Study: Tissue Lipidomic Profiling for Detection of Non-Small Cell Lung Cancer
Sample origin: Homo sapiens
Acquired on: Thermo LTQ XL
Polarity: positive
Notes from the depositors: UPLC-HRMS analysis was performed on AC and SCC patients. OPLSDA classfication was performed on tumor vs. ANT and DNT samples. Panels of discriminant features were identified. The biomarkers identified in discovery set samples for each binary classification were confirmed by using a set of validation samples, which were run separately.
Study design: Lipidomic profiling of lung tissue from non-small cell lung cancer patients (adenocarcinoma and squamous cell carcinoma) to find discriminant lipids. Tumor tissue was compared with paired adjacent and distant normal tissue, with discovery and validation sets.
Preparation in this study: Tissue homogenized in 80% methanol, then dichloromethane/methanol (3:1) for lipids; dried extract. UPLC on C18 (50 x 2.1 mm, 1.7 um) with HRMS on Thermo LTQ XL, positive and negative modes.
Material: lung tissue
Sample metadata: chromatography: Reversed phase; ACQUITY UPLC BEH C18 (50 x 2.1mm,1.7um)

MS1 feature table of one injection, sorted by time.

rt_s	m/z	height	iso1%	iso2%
135	699.3735	1.3e6	55	-
135	565.3006	1.0e6	34	-
135	524.4516	5.7e5	-	-
135	666.4696	5.6e5	-	-
135	166.0864	4.0e5	-	-
136	659.4808	2.1e6	80	-
136	790.5582	1.9e6	-	-
136	757.4268	1.4e6	45	-
136	500.4669	1.4e6	37	-
136	744.5611	4.1e5	-	-
138	637.4679	2.3e6	77	-
138	591.5819	2.1e6	47	-
138	621.6198	2.0e6	21	-
138	480.4253	5.6e5	-	-
139	298.3101	6.9e5	-	-
139	832.5687	4.2e5	-	-
141	536.3710	4.7e6	34	7
141	367.3356	3.0e6	31	-
141	279.1590	1.1e6	17	-
141	706.5012	7.3e5	45	-
142	391.2840	6.0e6	24	-
142	372.2928	5.4e6	25	4
142	615.4551	2.4e6	68	-
142	604.4332	2.3e6	38	-
142	645.6287	2.1e6	56	16
142	788.5426	1.4e6	52	-
142	319.2989	1.1e6	34	-
142	816.5728	8.4e5	60	-
142	413.2660	6.8e5	-	-
142	191.0701	5.0e5	-	-
142	470.4199	4.7e5	-	-
142	468.4407	4.6e5	-	-
142	1168.8500	4.4e5	65	-
142	511.2831	3.8e5	-	-
143	401.3412	2.0e6	26	-
143	746.5947	6.5e5	-	-
143	955.5898	5.0e5	61	-
143	443.2679	4.6e5	-	-
143	496.4360	4.2e5	-	-
144	747.5914	3.6e6	41	16
144	742.6361	2.6e6	49	11
144	950.6345	2.3e6	60	20
144	571.3622	1.1e6	38	-
144	846.5485	9.2e5	59	29
144	741.6394	7.3e5	-	-
144	763.5649	5.8e5	-	-
144	488.3752	5.1e5	-	-
144	552.3091	5.0e5	-	-
144	359.3153	4.7e5	-	-
144	324.2895	4.0e5	-	-
145	593.4420	2.1e6	69	-
145	312.3260	1.2e6	27	-
145	783.6626	7.7e5	52	-
145	551.4249	7.4e5	39	-
145	1124.8238	6.3e5	64	-
145	524.3875	4.2e5	-	-
145	324.3260	4.1e5	-	-
146	568.4273	2.9e6	43	10
146	400.3784	2.9e6	26	-
146	571.4287	2.2e6	63	-
146	814.5583	1.6e6	46	-
146	209.0808	5.3e5	-	-
146	617.4750	4.9e5	-	-
146	366.4092	3.9e5	-	-
148	596.4155	2.7e6	41	8
148	1080.7979	6.0e5	56	-
148	562.3868	5.3e5	-	-
148	371.3154	5.3e5	-	-
150	549.4140	2.0e6	61	-
150	536.4069	1.1e6	44	-
150	412.4261	4.1e5	-	-
151	527.4028	1.6e6	50	-
151	664.4549	9.5e5	42	-
151	350.3053	3.9e5	-	-
152	1036.7715	6.3e5	52	-
154	368.4249	5.1e6	26	-
154	505.3895	1.3e6	55	-
154	992.7451	7.0e5	53	-
154	482.4565	4.3e5	-	-
155	415.3570	1.8e6	31	-
155	479.3730	1.5e6	33	-
155	760.5121	1.1e6	48	-
155	397.3464	7.9e5	-	-
157	483.3769	1.0e6	-	-
157	437.3387	7.0e5	42	-
157	160.1807	5.3e5	-	-
157	501.3548	4.8e5	-	-
159	565.4040	5.5e6	43	-
159	538.4231	4.9e6	31	6
159	582.3765	2.9e6	37	-
159	564.4388	1.3e6	33	-
159	948.7191	8.2e5	42	-
159	136.0869	7.8e5	-	-
159	250.1776	5.9e5	-	-
159	608.3920	4.4e5	39	-
160	165.0910	7.9e5	-	-
160	622.4444	5.8e5	44	-
160	363.3730	4.9e5	-	-
160	461.3629	4.4e5	-	-
160	377.3889	4.0e5	-	-
161	904.6929	7.6e5	57	-
161	489.4175	5.1e5	-	-
161	483.8782	4.5e5	53	-
162	490.4254	7.2e6	35	7
162	494.3603	5.1e6	27	4
163	520.3758	5.5e5	-	-
165	860.6668	1.0e6	47	-
165	567.3803	7.4e5	38	25
165	632.4550	6.1e5	-	-
166	506.3664	7.9e5	41	-
166	195.1227	6.6e5	-	-
166	488.3556	4.4e5	-	-
167	441.3550	1.1e6	33	-
167	122.0715	9.8e5	-	-
168	538.1446	4.3e6	45	29
168	590.4543	3.7e6	36	8
168	521.1182	2.3e6	43	30
168	496.3769	6.7e5	39	-
168	1006.6610	5.1e5	55	-
168	463.3779	4.9e5	-	-
169	816.6401	8.0e5	60	-
169	460.4146	5.2e5	33	-
171	610.4312	4.9e6	41	12
171	688.1975	9.5e5	64	45
171	340.3576	5.5e5	-	-
171	425.3777	4.1e5	-	-
172	772.6141	9.1e5	45	-
172	364.3209	7.7e5	21	-
172	489.3129	6.6e5	22	-
172	163.0977	5.9e5	-	-
172	546.3910	5.1e5	33	-
172	148.0868	5.0e5	-	-
176	728.5880	9.2e5	41	-
176	377.2837	6.6e5	31	-
176	435.3468	6.2e5	26	-
176	134.0713	5.2e5	-	-
178	124.0871	1.9e6	8	-
178	144.9821	1.8e6	-	-
178	414.3939	3.9e5	-	-
180	536.4672	5.9e6	40	8
180	442.4002	2.6e6	-	-
180	568.4271	2.2e6	-	-
180	102.1282	2.2e6	9	-
180	118.0865	1.9e6	-	-
180	130.1591	1.4e6	-	-
180	380.4249	1.4e6	29	-
180	443.4202	1.2e6	29	-
180	172.2059	1.2e6	-	-
180	684.5617	9.6e5	38	-
180	415.3889	8.8e5	30	-
180	205.0682	8.2e5	-	-
180	428.3852	6.2e5	-	-
181	429.4049	1.6e6	31	-
181	258.1310	4.7e5	-	-
181	166.0974	4.1e5	-	-
181	410.3176	3.9e5	-	-
182	642.4360	1.1e6	51	-
182	146.9803	8.7e5	-	-
184	955.5687	5.5e6	61	24
184	586.4678	4.8e6	38	12
184	948.6556	1.3e6	58	-
184	975.6664	1.2e6	91	-
184	236.1491	7.2e5	-	-
184	103.8461	4.4e5	-	-
185	746.5331	1.1e6	57	-
185	962.6717	1.1e6	63	-
185	619.4902	6.5e5	50	-
185	443.4038	6.2e5	-	-
186	103.8476	1.6e6	-	-
186	103.9591	1.1e6	-	-
186	640.5352	1.1e6	36	-
186	932.6241	7.1e5	61	-
186	266.1725	6.6e5	-	-
186	140.0681	5.0e5	-	-
186	104.0708	4.5e5	-	-
186	163.1117	4.1e5	-	-
186	834.5840	4.1e5	74	-
186	813.5442	4.0e5	-	-
187	457.2766	1.7e6	23	-
187	822.5633	1.1e6	61	-
188	528.4622	1.2e6	28	-
188	648.4594	8.8e5	42	-
188	734.3960	4.4e5	-	-
188	554.4775	3.8e5	-	-
190	540.4263	1.1e6	50	-
190	596.5094	8.6e5	53	-
190	353.3519	7.0e5	-	-
190	623.6446	6.7e5	-	-
190	619.6134	4.4e5	-	-
191	360.3231	5.9e6	25	-
191	103.1121	2.5e6	-	-
191	488.3941	1.1e6	39	-
191	697.6568	7.1e5	41	-
191	240.2319	5.9e5	-	-
191	691.5375	5.3e5	50	-
191	450.3188	4.5e5	-	-
191	1090.3394	4.5e5	-	-
191	1089.6682	3.9e5	-	-
191	628.4306	3.8e5	-	-
192	303.3039	1.0e6	21	-
